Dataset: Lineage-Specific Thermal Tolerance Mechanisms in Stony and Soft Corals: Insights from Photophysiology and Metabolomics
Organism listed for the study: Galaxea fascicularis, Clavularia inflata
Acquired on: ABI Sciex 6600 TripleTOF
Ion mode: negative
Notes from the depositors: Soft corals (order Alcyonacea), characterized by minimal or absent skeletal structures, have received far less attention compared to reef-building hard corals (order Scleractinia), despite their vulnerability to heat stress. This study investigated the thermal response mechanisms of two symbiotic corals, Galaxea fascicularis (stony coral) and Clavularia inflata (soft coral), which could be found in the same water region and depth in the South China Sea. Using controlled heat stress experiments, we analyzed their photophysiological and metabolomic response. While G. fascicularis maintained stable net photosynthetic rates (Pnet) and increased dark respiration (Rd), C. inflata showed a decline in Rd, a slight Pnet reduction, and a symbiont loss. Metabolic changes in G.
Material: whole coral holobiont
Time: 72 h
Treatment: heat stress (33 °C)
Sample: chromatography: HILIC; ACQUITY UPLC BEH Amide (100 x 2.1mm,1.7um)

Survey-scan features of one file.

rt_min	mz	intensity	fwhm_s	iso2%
3.65	100.040	5.1e5	11	-
3.66	144.030	4.4e6	5	-
3.66	86.025	1.4e6	87	-
3.66	216.982	1.1e6	10	-
3.66	72.009	6.9e5	84	-
3.67	439.354	2.9e6	3	-
3.67	130.889	1.9e6	4	-
3.67	550.352	1.5e6	3	-
3.68	128.892	1.8e6	3	-
3.68	257.819	8.6e5	11	-
3.68	255.822	8.5e5	11	-
3.68	126.905	5.6e5	38	-
3.68	158.036	5.6e5	183	-
3.69	82.030	4.0e6	4	-
3.69	128.968	2.6e6	30	-
3.69	160.842	2.0e6	20	-
3.69	536.336	1.6e6	3	-
3.69	230.997	1.6e6	5	-
3.69	164.836	6.9e5	11	-
3.70	115.040	2.3e6	5	-
3.70	162.839	2.2e6	11	-
3.70	121.041	7.6e5	180	-
3.70	317.019	6.5e5	3	-
3.71	82.041	5.0e6	5	-
3.71	186.114	3.0e6	4	-
3.71	201.021	8.6e5	17	-
3.71	571.328	6.6e5	3	-
3.71	123.056	5.6e5	130	-
3.72	267.074	2.8e6	13	-
3.73	411.323	6.6e5	3	-
3.75	87.020	6.0e6	18	-
3.76	399.323	7.5e6	3	-
3.76	82.030	3.6e6	7	-
3.76	692.451	1.8e6	4	-
3.76	184.063	8.7e5	74	-
3.77	196.029	1.7e6	4	-
3.77	280.050	9.1e5	5	-
3.80	150.042	7.9e5	4	-
3.80	195.067	5.0e5	70	-
3.81	90.010	3.9e6	10	-
